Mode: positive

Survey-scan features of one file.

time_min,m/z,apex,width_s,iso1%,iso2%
0.70,146.163,3.3e2,5,13,-
0.71,109.999,8.5e2,3,-,-
0.71,128.019,2.5e2,5,-,-
0.71,151.035,2.2e2,5,-,-
0.72,223.983,7.3e2,4,-,-
0.72,640.860,5.6e2,3,62,46
0.72,200.969,5.5e2,4,-,-
0.72,638.859,4.9e2,3,-,-
0.72,182.960,4.9e2,3,-,-
0.72,639.862,4.4e2,3,-,-
0.72,111.010,3.5e2,5,-,-
0.72,382.918,3.5e2,4,-,-
0.72,112.006,3.3e2,5,-,-
0.72,225.985,3.3e2,4,23,-
0.72,224.988,2.9e2,4,-,-
0.72,384.915,2.7e2,4,-,-
0.72,410.910,2.3e2,4,-,-
0.72,383.919,2.2e2,3,-,-
0.72,114.987,2.2e2,4,-,-
0.72,198.938,2.2e2,4,22,-
0.72,201.974,1.9e2,4,-,-
0.72,412.910,1.9e2,3,-,-
0.72,526.886,1.8e2,3,51,-
0.72,525.889,1.6e2,3,-,-
0.72,183.963,1.6e2,3,-,-
0.73,268.944,2.5e2,4,-,-
0.73,202.970,2.1e2,4,-,-
0.73,184.960,1.9e2,4,18,-
0.73,411.909,1.6e2,4,-,-
0.73,524.889,1.5e2,4,-,-
0.73,426.889,1.5e2,3,-,-
0.74,131.127,3.5e2,5,11,-
0.75,116.069,2.7e2,2,-,-
0.76,320.857,9.5e2,2,-,-
0.77,209.008,2.7e2,2,-,-
0.78,374.800,1.7e2,3,-,-
0.79,290.840,3.0e3,3,-,-
0.79,206.878,1.8e3,3,-,-
0.79,542.712,1.1e3,3,-,-
0.79,292.841,1.1e3,3,-,-
0.79,122.922,1.0e3,4,-,-
0.79,458.754,9.2e2,3,-,-
0.79,632.629,8.4e2,2,-,-
0.79,716.584,7.6e2,2,-,-
0.79,544.710,6.6e2,3,-,-
0.79,208.883,6.0e2,3,-,-
0.79,718.583,5.9e2,2,-,-
0.79,548.672,5.4e2,3,-,-
0.79,634.628,5.3e2,2,-,-
0.79,464.714,5.0e2,3,-,-
0.79,802.543,4.5e2,2,-,-
0.79,460.754,4.0e2,3,-,-
0.79,806.510,3.8e2,2,-,-
0.79,382.755,3.6e2,2,-,-
0.79,550.670,2.9e2,3,-,-
0.79,1058.382,2.2e2,2,-,-
0.79,124.922,2.2e2,3,-,-
0.79,291.849,1.5e2,2,-,-
0.79,628.667,1.5e2,2,-,-
0.79,722.552,3.7e2,3,-,-
0.80,334.985,2.4e2,2,-,-
0.80,418.942,2.3e2,3,-,-
0.81,251.024,1.6e3,3,-,-
0.81,208.969,8.6e2,2,-,-
0.81,222.985,7.9e2,3,-,-
0.81,112.895,5.2e2,2,-,-
0.81,253.027,3.0e2,2,-,-
0.81,114.893,2.6e2,2,-,-
0.82,213.071,9.3e2,2,-,-
0.83,185.030,9.9e2,2,-,-
0.83,296.061,5.8e2,2,-,-
0.83,176.121,3.4e2,2,-,-
0.83,323.933,2.6e2,2,-,-
0.84,147.072,4.8e2,3,-,-
0.84,258.105,3.1e2,3,-,-
0.84,174.894,2.1e2,5,-,-
0.85,104.099,6.4e2,4,-,-
0.87,159.074,1.6e2,3,-,-
0.90,302.021,2.9e2,2,-,-
0.90,175.112,2.1e2,4,-,-
0.91,246.057,2.2e2,4,24,-
0.91,263.012,2.2e2,7,-,-
0.92,381.063,1.8e3,4,-,-
0.92,458.170,2.8e2,2,-,-
0.92,531.053,1.6e2,2,-,-
0.92,148.061,1.5e2,4,-,-
0.93,280.078,1.3e3,2,16,-
0.93,298.088,9.1e2,2,-,-
0.93,318.032,6.9e2,3,14,-
0.93,182.029,4.3e2,2,-,-
0.93,344.074,4.1e2,2,-,-
0.93,244.087,4.0e2,2,-,-
0.93,118.030,3.4e2,2,-,-
0.93,695.059,3.3e2,2,-,-
0.93,336.043,2.9e2,3,-,-
0.93,378.045,2.1e2,3,-,-
0.93,461.981,1.9e2,2,-,-
0.93,103.021,1.9e2,2,-,-
0.94,664.090,2.5e2,3,33,-
0.94,846.945,1.4e2,3,-,-
0.95,453.951,4.9e2,5,16,28
0.96,175.116,1.8e2,10,17,-
1.29,182.029,2.1e2,2,-,-
1.29,344.074,1.7e2,4,-,-
1.30,118.084,2.3e2,3,7,-
1.45,309.089,5.6e2,8,-,-
1.46,308.071,2.0e3,6,-,-
1.46,310.083,3.2e2,8,-,-
1.46,179.047,3.2e2,8,10,-
1.59,141.958,1.6e2,86,11,-
1.83,332.124,7.6e2,3,22,5
1.88,307.072,2.7e2,4,23,-
1.88,182.079,1.4e2,4,-,-
1.97,132.100,2.4e2,3,11,-
2.00,121.063,2.5e2,3,10,-
2.04,147.043,5.4e2,3,-,-
2.04,164.073,1.4e2,3,-,-
2.05,132.100,2.8e2,3,10,-
2.17,180.086,1.8e2,3,11,-
2.30,538.107,1.2e3,3,24,15
2.35,146.059,2.0e2,3,-,-
2.39,226.066,4.6e2,3,12,-
2.42,210.072,3.7e2,3,-,-
2.53,310.070,1.5e2,4,-,-
2.55,120.078,4.7e2,3,-,-
2.89,192.139,2.0e2,3,-,-
3.22,188.068,3.7e2,3,19,-
3.22,205.094,1.8e2,3,-,-
3.33,253.107,2.8e2,4,-,-
3.33,467.058,1.9e2,4,30,-
3.34,414.144,2.2e3,3,-,-
3.34,207.055,7.8e2,4,-,-
3.34,862.189,7.1e2,2,43,-
3.34,415.154,5.4e2,3,-,-
3.34,369.101,4.7e2,3,19,-
3.34,907.234,3.9e2,2,-,-
3.34,416.151,3.6e2,3,-,-
3.34,381.132,2.8e2,3,21,-
3.34,254.104,2.6e2,3,11,-
3.34,548.019,2.5e2,3,26,31
3.34,494.104,2.3e2,2,-,-
3.34,184.113,1.6e2,3,-,-
3.34,909.235,1.5e2,2,-,-
3.34,502.973,1.5e2,4,-,-
3.35,202.120,6.9e2,4,13,7
3.35,130.063,3.0e2,4,12,-
3.42,207.061,2.1e2,3,-,-
3.48,249.083,2.5e2,3,-,-
3.55,279.130,1.7e2,3,-,-
3.64,113.963,1.4e2,28,-,-
3.72,773.183,1.9e2,3,-,-
3.73,741.195,8.3e2,3,29,13
3.82,225.069,1.4e3,4,-,-
3.82,664.085,4.3e2,3,-,-
3.82,208.069,3.8e2,3,-,-
3.82,635.133,3.6e2,3,34,10
3.82,404.144,3.2e2,3,23,-
3.82,790.247,3.2e2,2,42,-
3.82,665.091,3.1e2,3,32,24
3.82,441.032,3.0e2,3,20,11
3.82,795.201,2.9e2,3,-,-
3.82,386.108,2.8e2,4,-,-
3.82,827.135,2.8e2,4,41,-
3.82,226.078,2.8e2,3,14,-
3.82,607.119,2.7e2,3,58,-
3.82,387.118,2.6e2,4,16,-
3.82,826.130,2.0e2,3,-,-
3.82,425.073,1.9e2,4,23,13
3.82,800.172,1.6e2,2,70,-
3.83,440.026,3.2e2,4,-,-
3.83,411.074,2.0e2,4,24,-
3.83,224.065,1.9e2,4,-,-
3.83,409.100,1.4e2,4,-,-
3.86,399.110,4.3e2,3,26,9
3.86,237.065,3.7e2,3,-,-
3.86,160.075,2.3e2,3,14,-
3.91,193.123,3.4e2,3,11,5
3.96,795.201,1.5e2,4,49,-
3.97,404.143,6.6e2,3,24,-
3.97,225.071,5.6e2,3,-,-
3.97,440.026,2.8e2,4,-,-
3.97,425.072,1.8e2,3,26,-
3.97,411.075,1.8e2,3,-,-
3.97,208.068,1.7e2,3,-,-
3.97,418.158,1.4e2,3,-,-
3.97,409.099,1.4e2,3,-,-
3.97,757.188,1.3e3,3,42,11
4.02,207.136,2.3e2,4,-,-
4.25,595.144,5.8e2,3,32,-
4.33,236.177,6.3e2,5,-,-
4.33,235.618,1.6e2,2,-,-
4.34,235.550,2.5e2,3,-,-
4.44,160.074,2.5e2,4,15,-
4.44,237.066,2.3e2,3,-,-
4.44,399.112,2.1e2,4,27,-
4.55,207.136,1.9e2,3,-,-
4.59,579.149,1.2e3,4,32,9
4.59,433.099,6.3e2,4,25,-
4.76,857.311,1.7e2,3,47,-
4.87,207.050,1.4e3,2,-,-
4.87,340.070,5.6e2,4,-,-
4.87,1075.119,5.1e2,4,50,36
4.87,735.058,4.8e2,4,-,-
4.87,341.078,2.9e2,4,-,-
4.87,705.100,2.5e2,4,32,13
4.87,698.166,2.5e2,4,39,-
4.87,323.067,1.9e2,3,-,-
4.87,175.038,1.7e2,4,-,-
4.87,703.121,1.6e2,4,41,-
4.87,734.054,1.6e2,4,-,-
4.87,512.188,1.6e2,4,30,-
4.87,737.057,1.4e2,5,-,-
4.87,365.036,1.4e2,8,-,-
4.88,647.102,9.1e2,4,31,10
4.88,208.069,4.2e2,4,-,-
4.88,1045.161,2.7e2,4,54,-
4.88,225.073,2.1e2,4,-,-
4.88,1074.113,2.0e2,3,-,-
4.88,1415.184,2.0e2,3,70,-
4.88,325.050,1.8e2,4,28,-
4.88,207.415,1.6e2,3,-,-
4.93,561.141,1.5e2,4,-,-
4.96,207.056,1.2e3,5,-,-
4.96,358.104,4.7e2,4,17,-
4.96,735.057,3.6e2,4,-,-
4.96,435.012,3.1e2,4,-,-
4.96,734.048,2.3e2,4,-,-
4.96,705.095,2.1e2,4,-,-
4.96,436.016,1.6e2,6,-,-
4.96,394.996,2.2e2,4,21,28
5.41,575.156,7.6e2,6,34,8
5.68,202.124,1.8e2,6,-,-
5.72,369.108,4.2e2,6,21,-
5.89,236.110,5.0e2,7,14,10
5.89,398.156,3.1e2,6,-,-
5.89,451.066,2.2e2,7,30,-
5.89,532.025,1.4e2,6,34,47
5.91,837.316,1.4e2,3,44,24
6.34,543.191,1.5e2,9,30,-
8.63,158.960,3.0e2,369,10,-
8.92,404.196,2.2e2,7,-,-
8.92,105.069,1.5e2,4,13,-
8.93,387.166,1.3e3,12,29,6
8.93,418.209,3.0e2,27,-,-
8.95,105.070,1.7e2,13,-,-
12.31,484.369,1.4e2,44,31,-
14.07,614.462,1.4e2,47,-,-
14.09,658.487,1.4e2,22,-,-
14.11,184.984,1.6e2,80,-,-
14.16,614.468,1.5e2,5,-,-
14.82,452.401,1.5e2,44,-,-
14.90,270.275,1.5e2,12,22,-
14.94,282.274,2.3e2,15,-,-
14.99,482.452,1.8e2,5,-,-
15.00,466.422,2.0e2,40,-,-
15.04,622.252,2.4e2,11,-,-
15.10,620.241,2.5e2,11,-,-
15.11,621.247,5.8e2,11,-,-
15.11,480.439,2.3e2,43,-,-
15.11,468.436,2.0e2,28,-,-
15.12,452.398,1.4e2,3,-,-
15.13,478.423,1.5e2,106,-,-
15.14,182.963,1.6e2,88,-,-
15.18,111.015,9.3e2,138,-,-
15.18,111.521,1.9e2,53,-,-
15.18,454.399,1.9e2,2,-,-
15.19,490.422,1.4e2,81,50,-
15.24,112.015,5.5e2,60,-,-
15.24,139.988,3.1e2,59,-,-
15.24,186.979,1.6e2,51,-,-
15.25,466.416,1.8e2,57,-,-
15.26,564.527,1.4e2,24,-,-
15.27,140.995,1.4e2,63,-,-
15.29,572.462,1.4e2,3,-,-
15.30,468.438,1.8e2,8,-,-
15.31,100.508,3.1e2,47,-,-
15.32,184.984,2.8e2,72,11,-
15.33,492.438,1.9e2,88,-,-
15.33,523.487,1.4e2,23,-,-
15.33,243.882,1.4e2,15,-,-
15.35,482.449,2.6e2,25,-,-
15.37,494.455,2.7e2,42,-,-
15.37,484.372,1.7e2,23,-,-
15.40,535.488,1.4e2,5,-,-
15.43,143.961,1.7e2,67,-,-
15.44,480.438,2.0e2,23,-,-
15.45,532.466,2.1e2,58,-,-
15.45,507.453,1.4e2,47,-,-
15.46,141.983,1.6e2,30,-,-
15.47,508.469,3.2e2,82,-,-
15.48,496.466,2.8e2,69,-,-
15.48,506.454,2.5e2,87,-,-
15.48,452.399,1.4e2,67,-,-
15.50,468.438,1.7e2,8,-,-
15.51,540.528,1.5e2,13,-,-
15.53,560.498,2.1e2,26,-,-
15.53,498.481,1.7e2,28,-,-
15.53,586.509,1.5e2,6,-,-
15.53,556.449,1.4e2,21,-,-
15.53,542.436,1.4e2,4,-,-
15.54,523.486,1.5e2,12,-,-
15.54,440.345,1.4e2,15,-,-
15.58,484.471,1.6e2,50,-,-
15.59,494.452,2.6e2,28,-,-
15.59,440.358,1.9e2,5,-,-
15.60,522.482,3.4e2,162,-,-
15.60,551.509,1.5e2,3,-,-
15.61,586.500,1.7e2,6,-,-
15.62,537.503,1.4e2,5,-,-
15.63,512.498,2.0e2,39,-,-
15.64,558.476,1.4e2,6,-,-
15.64,606.572,1.5e2,14,-,-
15.67,520.469,2.8e2,66,-,-
15.68,546.482,2.3e2,79,-,-
15.68,518.453,1.8e2,73,-,-
15.69,572.475,2.1e2,6,-,-
15.69,498.484,1.8e2,30,-,-
15.69,551.518,1.6e2,8,-,-
15.70,534.482,3.1e2,105,-,-
15.70,526.513,2.1e2,55,-,-
15.71,509.464,1.7e2,81,-,-
15.72,586.501,1.8e2,6,-,-
15.73,574.511,2.1e2,33,-,-
15.73,523.483,1.7e2,25,-,-
15.73,504.438,1.5e2,72,-,-
15.74,544.467,1.5e2,40,-,-
15.75,582.567,1.4e2,13,-,-
15.75,628.533,1.4e2,7,-,-
15.76,563.514,1.7e2,29,-,-
15.78,536.498,3.5e2,88,53,-
15.78,526.413,1.4e2,3,55,-
15.79,548.497,3.2e2,84,57,-
15.79,521.469,1.7e2,57,-,-
15.79,553.529,1.4e2,17,-,-
15.80,538.513,3.2e2,74,-,-
15.80,560.495,2.4e2,66,-,-
15.80,608.588,1.7e2,3,-,-
15.80,530.448,1.4e2,46,-,-
15.81,588.526,2.2e2,53,-,-
15.81,510.483,3.0e2,61,-,-
15.81,574.510,2.2e2,40,-,-
15.81,395.210,1.9e2,9,27,-
15.81,565.528,1.7e2,48,-,-
15.81,558.480,1.5e2,22,-,-
15.81,408.917,1.5e2,9,-,-
15.82,584.489,1.4e2,5,-,-
15.83,552.525,3.2e2,125,-,-
15.83,508.465,2.5e2,5,-,-
15.84,524.497,3.1e2,81,47,-
15.84,540.527,2.3e2,54,42,-
15.85,511.482,1.4e2,19,-,-
15.86,550.513,3.8e2,76,47,-
15.86,586.501,1.7e2,13,58,-
15.86,608.579,1.6e2,16,-,-
15.86,547.481,1.5e2,47,-,-
15.86,521.462,1.4e2,6,-,-
15.86,438.376,1.4e2,22,-,-
15.86,572.468,2.5e2,8,-,-
15.86,539.514,1.6e2,36,-,-
15.87,620.585,1.6e2,32,-,-
15.88,512.493,1.8e2,7,-,-
15.88,591.542,1.4e2,30,-,-
15.89,184.984,1.9e2,25,-,-
15.89,616.554,1.6e2,69,-,-
15.90,531.398,2.8e2,7,-,-
15.90,632.579,1.6e2,6,-,-
15.91,579.545,1.5e2,9,-,-
15.91,634.604,1.4e2,4,-,-
15.91,576.525,2.9e2,144,-,-
15.91,606.566,1.9e2,9,-,-
15.92,542.424,1.5e2,33,-,-
15.92,466.418,1.4e2,4,-,-
15.93,562.512,3.3e2,71,-,-
15.94,600.515,1.8e2,8,-,-
15.94,567.543,1.5e2,14,-,-
15.96,535.482,1.7e2,36,-,-
15.96,525.495,1.5e2,37,-,-
15.97,578.542,3.2e2,54,-,-
15.97,554.545,1.9e2,4,-,-
15.97,284.289,1.9e2,9,25,-
15.97,642.543,1.5e2,7,-,-
15.98,614.495,2.4e2,23,-,-
15.98,572.461,2.3e2,3,-,-
15.99,563.510,1.7e2,20,-,-
15.99,553.528,1.6e2,33,-,-
15.99,526.418,1.5e2,5,-,-
15.99,575.510,1.4e2,5,-,-
16.00,564.526,3.2e2,144,-,-
16.00,566.543,3.0e2,57,-,-
16.00,604.555,2.3e2,27,-,-
16.00,579.539,1.7e2,34,-,-
16.01,454.383,1.9e2,10,-,-
16.02,551.510,1.9e2,36,-,-
16.02,628.540,1.4e2,11,-,-
16.03,577.527,1.5e2,38,-,-
16.04,310.300,8.2e2,8,29,-
16.04,537.493,1.9e2,47,-,-
16.04,591.542,1.5e2,14,-,-
16.04,636.612,1.5e2,9,-,-
16.05,494.450,2.0e2,36,-,-
